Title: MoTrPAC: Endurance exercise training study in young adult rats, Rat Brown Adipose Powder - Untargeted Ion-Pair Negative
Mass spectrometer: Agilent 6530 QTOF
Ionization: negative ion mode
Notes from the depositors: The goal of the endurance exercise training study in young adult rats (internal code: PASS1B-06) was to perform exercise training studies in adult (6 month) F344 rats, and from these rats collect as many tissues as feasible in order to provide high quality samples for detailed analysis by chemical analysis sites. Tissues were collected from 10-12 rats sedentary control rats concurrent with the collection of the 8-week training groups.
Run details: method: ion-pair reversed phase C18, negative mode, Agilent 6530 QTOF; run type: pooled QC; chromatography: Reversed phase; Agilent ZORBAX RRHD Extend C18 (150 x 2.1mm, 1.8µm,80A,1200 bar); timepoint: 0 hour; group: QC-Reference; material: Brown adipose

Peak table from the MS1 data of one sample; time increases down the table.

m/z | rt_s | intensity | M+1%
394.962 | 124 | 4.0e3 | -
714.959 | 124 | 3.9e3 | -
492.951 | 124 | 3.3e3 | -
550.890 | 124 | 3.2e3 | -
334.975 | 124 | 3.2e3 | -
494.939 | 124 | 2.8e3 | -
662.989 | 124 | 2.7e3 | -
332.977 | 124 | 2.5e3 | -
450.924 | 124 | 2.5e3 | -
396.876 | 124 | 2.2e3 | -
550.953 | 124 | 2.1e3 | -
610.912 | 124 | 2.1e3 | -
381.973 | 124 | 2.0e3 | -
734.926 | 124 | 1.9e3 | -
482.983 | 125 | 5.2e3 | -
576.942 | 125 | 4.0e3 | -
656.952 | 125 | 3.4e3 | -
592.939 | 125 | 2.9e3 | 51
703.003 | 125 | 2.9e3 | -
374.928 | 125 | 2.8e3 | -
368.921 | 125 | 2.6e3 | -
332.974 | 125 | 2.5e3 | -
814.930 | 125 | 2.3e3 | -
616.923 | 125 | 2.3e3 | -
539.958 | 125 | 2.1e3 | -
674.942 | 125 | 2.0e3 | -
732.934 | 126 | 2.8e3 | -
644.985 | 126 | 2.7e3 | -
210.923 | 127 | 2.8e3 | -
722.969 | 127 | 2.0e3 | -
420.059 | 128 | 5.7e3 | 33
356.029 | 128 | 5.1e3 | -
524.043 | 128 | 2.6e3 | -
344.074 | 128 | 2.3e3 | -
326.988 | 128 | 2.2e3 | -
678.031 | 128 | 1.9e3 | -
442.040 | 129 | 4.0e3 | -
378.010 | 129 | 3.6e3 | -
460.012 | 129 | 3.1e3 | -
360.035 | 129 | 2.5e3 | -
448.062 | 130 | 2.1e3 | -
502.061 | 130 | 2.1e3 | -
202.047 | 130 | 2.0e3 | -
360.130 | 131 | 7.8e3 | -
262.070 | 131 | 7.5e3 | 18
208.985 | 131 | 4.6e3 | -
497.151 | 131 | 3.4e3 | -
361.139 | 131 | 2.8e3 | -
417.062 | 131 | 2.4e3 | -
449.081 | 131 | 2.4e3 | -
438.033 | 131 | 2.3e3 | -
699.111 | 131 | 2.2e3 | -
358.026 | 131 | 2.2e3 | -
300.115 | 131 | 1.9e3 | -
310.151 | 132 | 7.5e3 | -
383.127 | 132 | 6.7e3 | 33
491.132 | 132 | 5.4e3 | 23
427.102 | 132 | 3.5e3 | -
486.222 | 132 | 3.5e3 | -
392.152 | 132 | 3.2e3 | -
568.224 | 132 | 3.1e3 | -
327.064 | 132 | 2.8e3 | -
354.084 | 132 | 2.5e3 | -
612.192 | 132 | 2.5e3 | -
509.105 | 132 | 2.2e3 | -
405.107 | 132 | 2.2e3 | -
492.240 | 132 | 2.1e3 | -
136.108 | 133 | 8.4e3 | -
189.097 | 133 | 6.9e3 | -
415.147 | 133 | 6.7e3 | -
289.184 | 133 | 6.5e3 | -
283.163 | 133 | 6.3e3 | -
409.129 | 133 | 6.0e3 | -
359.150 | 133 | 5.3e3 | -
339.164 | 133 | 5.1e3 | -
179.057 | 133 | 4.2e3 | -
480.203 | 133 | 3.0e3 | -
530.185 | 133 | 2.8e3 | -
562.206 | 133 | 2.8e3 | -
513.114 | 133 | 2.4e3 | -
573.135 | 133 | 2.3e3 | -
536.208 | 133 | 2.3e3 | -
342.174 | 133 | 2.2e3 | -
436.243 | 133 | 2.1e3 | -
694.204 | 133 | 2.1e3 | -
618.218 | 133 | 1.9e3 | -
306.049 | 134 | 4.9e3 | -
600.248 | 134 | 2.5e3 | -
518.246 | 134 | 2.3e3 | -
369.160 | 134 | 2.1e3 | -
442.262 | 134 | 2.0e3 | -
644.207 | 134 | 1.9e3 | -
955.972 | 135 | 8.7e3 | -
1062.017 | 135 | 6.9e3 | -
1079.941 | 135 | 5.9e3 | -
1035.935 | 135 | 5.0e3 | -
119.036 | 135 | 3.5e3 | -
236.003 | 135 | 2.6e3 | -
636.057 | 135 | 1.9e3 | -
557.973 | 137 | 2.1e3 | -
516.954 | 138 | 3.0e3 | -
387.027 | 138 | 2.8e3 | -
296.901 | 138 | 2.6e3 | -
494.071 | 138 | 2.4e3 | -
720.978 | 138 | 2.3e3 | -
558.077 | 138 | 2.2e3 | -
640.971 | 138 | 2.1e3 | -
732.933 | 138 | 2.1e3 | -
632.958 | 138 | 2.1e3 | -
368.923 | 138 | 2.1e3 | -
545.017 | 139 | 3.0e3 | -
714.963 | 139 | 2.4e3 | -
598.960 | 139 | 2.3e3 | -
670.032 | 139 | 2.1e3 | -
498.986 | 139 | 1.9e3 | -
610.072 | 140 | 3.0e3 | -
599.072 | 140 | 2.2e3 | -
467.950 | 140 | 2.2e3 | -
232.976 | 140 | 2.1e3 | -
441.090 | 140 | 2.0e3 | -
303.083 | 140 | 2.0e3 | -
359.087 | 140 | 1.9e3 | -
728.022 | 140 | 1.9e3 | -
434.014 | 140 | 1.9e3 | -
552.059 | 141 | 6.2e3 | -
534.086 | 141 | 5.9e3 | -
458.102 | 141 | 5.8e3 | -
464.037 | 141 | 5.3e3 | -
628.044 | 141 | 5.0e3 | -
528.069 | 141 | 4.3e3 | -
472.054 | 141 | 4.0e3 | -
394.072 | 141 | 3.5e3 | -
390.052 | 141 | 3.4e3 | -
540.106 | 141 | 3.1e3 | -
382.119 | 141 | 2.6e3 | -
554.056 | 141 | 2.5e3 | -
692.081 | 141 | 2.0e3 | -
605.159 | 142 | 6.1e3 | -
446.066 | 142 | 4.7e3 | -
699.115 | 142 | 3.5e3 | -
634.062 | 142 | 3.3e3 | -
625.131 | 142 | 3.1e3 | -
517.138 | 142 | 3.0e3 | -
283.104 | 142 | 2.8e3 | -
681.144 | 142 | 2.5e3 | -
631.218 | 142 | 2.3e3 | -
564.018 | 142 | 2.2e3 | -
576.103 | 142 | 2.2e3 | -
674.129 | 142 | 2.1e3 | -
787.139 | 142 | 2.1e3 | -
199.851 | 142 | 2.0e3 | -
218.111 | 143 | 8.2e3 | -
529.176 | 143 | 7.3e3 | -
530.197 | 143 | 6.0e3 | -
465.146 | 143 | 5.9e3 | -
536.219 | 143 | 5.4e3 | -
316.171 | 143 | 4.3e3 | -
246.028 | 143 | 4.1e3 | -
617.112 | 143 | 3.9e3 | 46
676.233 | 143 | 3.9e3 | -
694.206 | 143 | 3.8e3 | -
611.179 | 143 | 3.7e3 | -
476.075 | 143 | 3.7e3 | -
312.070 | 143 | 3.7e3 | -
131.945 | 143 | 3.6e3 | -
677.342 | 143 | 3.4e3 | -
221.086 | 143 | 3.4e3 | -
505.087 | 143 | 3.1e3 | -
700.225 | 143 | 3.1e3 | -
499.069 | 143 | 2.9e3 | -
776.208 | 143 | 2.9e3 | -
472.126 | 143 | 2.8e3 | -
582.178 | 143 | 2.8e3 | -
300.117 | 143 | 2.7e3 | -
599.143 | 143 | 2.7e3 | -
429.102 | 143 | 2.7e3 | -
770.189 | 143 | 2.7e3 | -
430.161 | 143 | 2.6e3 | -
549.215 | 143 | 2.6e3 | -
456.212 | 143 | 2.5e3 | -
279.039 | 143 | 2.4e3 | -
512.076 | 143 | 2.4e3 | -
782.228 | 143 | 2.2e3 | -
606.173 | 143 | 2.2e3 | -
594.129 | 143 | 2.1e3 | -
696.206 | 143 | 2.1e3 | -
688.276 | 143 | 2.1e3 | -
252.048 | 143 | 2.0e3 | -
624.241 | 143 | 2.0e3 | -
201.907 | 143 | 2.0e3 | -
631.147 | 143 | 2.0e3 | -
588.208 | 143 | 1.9e3 | -
852.196 | 143 | 1.9e3 | -
396.139 | 144 | 8.6e3 | -
541.130 | 144 | 8.4e3 | 23
512.226 | 144 | 8.2e3 | 26
600.249 | 144 | 8.0e3 | -
430.224 | 144 | 7.8e3 | -
371.189 | 144 | 7.7e3 | -
459.125 | 144 | 7.0e3 | 35
423.084 | 144 | 6.5e3 | 24
524.266 | 144 | 6.5e3 | -
215.065 | 144 | 6.3e3 | -
277.084 | 144 | 6.3e3 | -
383.143 | 144 | 6.0e3 | 36
594.230 | 144 | 6.0e3 | -
368.077 | 144 | 5.8e3 | 28
589.320 | 144 | 5.8e3 | -
612.201 | 144 | 5.2e3 | -
618.222 | 144 | 4.9e3 | -
100.934 | 144 | 4.6e3 | -
595.339 | 144 | 4.6e3 | -
454.216 | 144 | 4.6e3 | -
448.191 | 144 | 4.4e3 | -
417.065 | 144 | 4.3e3 | -
110.025 | 144 | 4.1e3 | -
576.161 | 144 | 4.0e3 | -
671.323 | 144 | 3.8e3 | -
308.046 | 144 | 3.7e3 | -
689.295 | 144 | 3.6e3 | -
606.269 | 144 | 3.5e3 | -
665.304 | 144 | 3.4e3 | -
467.142 | 144 | 3.4e3 | -
583.300 | 144 | 3.3e3 | -
517.040 | 144 | 3.2e3 | -
448.281 | 144 | 3.1e3 | -
295.204 | 144 | 3.0e3 | -
288.181 | 144 | 2.9e3 | -
607.291 | 144 | 2.9e3 | -
352.010 | 144 | 2.9e3 | -
687.163 | 144 | 2.9e3 | -
753.326 | 144 | 2.8e3 | -
538.215 | 144 | 2.8e3 | -
523.059 | 144 | 2.7e3 | -
601.265 | 144 | 2.7e3 | -
588.109 | 144 | 2.6e3 | -
781.118 | 144 | 2.5e3 | -
385.947 | 144 | 2.4e3 | -
683.272 | 144 | 2.3e3 | -
561.170 | 144 | 2.3e3 | -
453.085 | 144 | 2.3e3 | -
549.146 | 144 | 2.3e3 | -
771.299 | 144 | 2.2e3 | -
466.040 | 144 | 2.2e3 | -
512.165 | 144 | 2.1e3 | -
658.164 | 144 | 2.1e3 | -
747.308 | 144 | 2.1e3 | -
532.197 | 144 | 2.1e3 | -
588.145 | 144 | 2.1e3 | -
847.280 | 144 | 2.1e3 | -
620.221 | 144 | 2.0e3 | -
424.143 | 144 | 2.0e3 | -
758.237 | 144 | 2.0e3 | -
380.138 | 144 | 1.9e3 | -
388.052 | 145 | 8.7e3 | 17
377.123 | 145 | 8.0e3 | 16
470.056 | 145 | 7.6e3 | 26
131.916 | 145 | 6.0e3 | -
453.193 | 145 | 5.6e3 | -
115.921 | 145 | 4.9e3 | -
623.133 | 145 | 4.8e3 | 47
547.149 | 145 | 4.5e3 | -
430.079 | 145 | 3.4e3 | -
682.254 | 145 | 3.3e3 | -
705.135 | 145 | 3.2e3 | -
629.153 | 145 | 3.1e3 | -
535.197 | 145 | 2.9e3 | -
467.046 | 145 | 2.6e3 | -
555.235 | 145 | 2.1e3 | -
570.142 | 145 | 2.1e3 | -
435.037 | 145 | 2.1e3 | -
435.071 | 145 | 1.9e3 | -
276.026 | 145 | 1.9e3 | -
114.935 | 146 | 6.0e3 | -
270.005 | 146 | 4.8e3 | -
118.929 | 146 | 3.9e3 | -
303.943 | 146 | 3.3e3 | -
554.129 | 146 | 2.8e3 | -
693.187 | 146 | 2.5e3 | -
303.045 | 146 | 2.2e3 | -
490.098 | 146 | 2.2e3 | -
619.114 | 146 | 2.2e3 | -
536.057 | 146 | 2.1e3 | -
271.004 | 146 | 2.1e3 | -
546.040 | 147 | 5.3e3 | 35
478.143 | 147 | 3.4e3 | -
487.131 | 147 | 3.3e3 | -
402.159 | 147 | 3.3e3 | -
554.061 | 147 | 2.4e3 | -
646.022 | 147 | 2.2e3 | -
648.010 | 147 | 2.0e3 | -
549.046 | 147 | 2.0e3 | -
328.033 | 147 | 2.0e3 | -
466.033 | 147 | 2.0e3 | -
550.050 | 147 | 1.9e3 | -
385.050 | 147 | 1.9e3 | -
111.021 | 148 | 3.4e3 | -
345.992 | 148 | 2.8e3 | -
506.023 | 148 | 2.6e3 | -
582.006 | 148 | 2.2e3 | -
630.041 | 148 | 2.1e3 | 63
523.010 | 148 | 2.1e3 | -
401.052 | 149 | 5.3e3 | -
441.007 | 149 | 4.5e3 | -
407.068 | 149 | 3.2e3 | -
616.090 | 149 | 3.1e3 | -
710.048 | 149 | 2.7e3 | -
588.028 | 149 | 2.7e3 | -
455.995 | 149 | 2.4e3 | -
449.978 | 149 | 2.2e3 | -
347.047 | 149 | 2.2e3 | -
382.982 | 149 | 2.1e3 | -
200.057 | 149 | 2.0e3 | -
488.048 | 149 | 2.0e3 | -
416.017 | 149 | 1.9e3 | -
423.031 | 150 | 4.3e3 | -
483.053 | 150 | 2.3e3 | -
531.981 | 150 | 2.1e3 | -
570.050 | 150 | 2.0e3 | -
461.932 | 150 | 1.9e3 | -
458.929 | 150 | 1.9e3 | -
481.991 | 150 | 1.9e3 | -
505.028 | 151 | 3.5e3 | -
446.002 | 151 | 2.1e3 | -
387.027 | 152 | 3.8e3 | -
435.964 | 152 | 2.9e3 | -
658.942 | 152 | 2.7e3 | 54
436.943 | 152 | 2.2e3 | -
532.981 | 152 | 2.1e3 | -
698.939 | 152 | 1.9e3 | -
498.984 | 153 | 5.0e3 | -
482.982 | 153 | 4.3e3 | 39
714.959 | 153 | 3.5e3 | -
534.921 | 153 | 3.1e3 | -
364.000 | 153 | 2.8e3 | -
374.927 | 153 | 2.7e3 | -
696.986 | 153 | 2.1e3 | -
644.982 | 153 | 2.0e3 | -
392.965 | 154 | 8.4e3 | -
456.995 | 154 | 8.3e3 | -
538.997 | 154 | 6.4e3 | 28
656.952 | 154 | 3.9e3 | -
592.938 | 154 | 3.4e3 | -
720.975 | 154 | 3.0e3 | -
314.873 | 154 | 2.8e3 | -
616.926 | 154 | 2.8e3 | -
692.914 | 154 | 2.2e3 | -
652.927 | 154 | 2.2e3 | -
632.886 | 154 | 2.1e3 | -
774.917 | 154 | 2.1e3 | -
270.942 | 154 | 2.1e3 | -
536.912 | 154 | 1.9e3 | -
740.942 | 154 | 1.9e3 | -
696.925 | 154 | 1.9e3 | -
716.940 | 155 | 2.6e3 | -
475.971 | 155 | 2.2e3 | -
627.016 | 155 | 2.2e3 | -
300.010 | 155 | 2.2e3 | -
593.951 | 155 | 2.0e3 | -
554.968 | 155 | 2.0e3 | -
574.948 | 156 | 5.1e3 | 35
562.987 | 156 | 4.6e3 | -
429.950 | 156 | 3.5e3 | -
529.924 | 156 | 3.3e3 | -
632.957 | 156 | 3.0e3 | -
550.889 | 156 | 2.9e3 | -
447.921 | 156 | 2.7e3 | -
478.980 | 156 | 2.5e3 | -
554.872 | 156 | 2.4e3 | 40
703.005 | 156 | 2.3e3 | -
634.948 | 156 | 2.2e3 | -
381.973 | 156 | 2.0e3 | -
564.986 | 156 | 2.0e3 | -
281.996 | 156 | 2.0e3 | -
454.906 | 156 | 1.9e3 | -
611.922 | 156 | 1.9e3 | -
698.946 | 156 | 1.9e3 | -
638.973 | 157 | 6.3e3 | 29
476.964 | 157 | 4.7e3 | 43
296.901 | 157 | 4.4e3 | -
267.935 | 157 | 3.5e3 | -
532.924 | 157 | 3.0e3 | -
662.987 | 157 | 2.9e3 | -
557.973 | 157 | 2.7e3 | -
412.935 | 157 | 2.7e3 | -
450.925 | 157 | 2.7e3 | -
680.961 | 157 | 2.7e3 | -
514.945 | 157 | 2.6e3 | -
578.940 | 157 | 2.3e3 | -
431.943 | 157 | 2.1e3 | -
674.941 | 157 | 2.0e3 | -
634.887 | 157 | 1.9e3 | -
558.967 | 158 | 5.1e3 | -
598.958 | 158 | 4.6e3 | 26
510.935 | 158 | 3.7e3 | -
511.951 | 158 | 3.2e3 | -
732.932 | 158 | 2.8e3 | -
650.930 | 158 | 2.8e3 | -
614.922 | 158 | 2.6e3 | -
610.906 | 158 | 2.3e3 | -
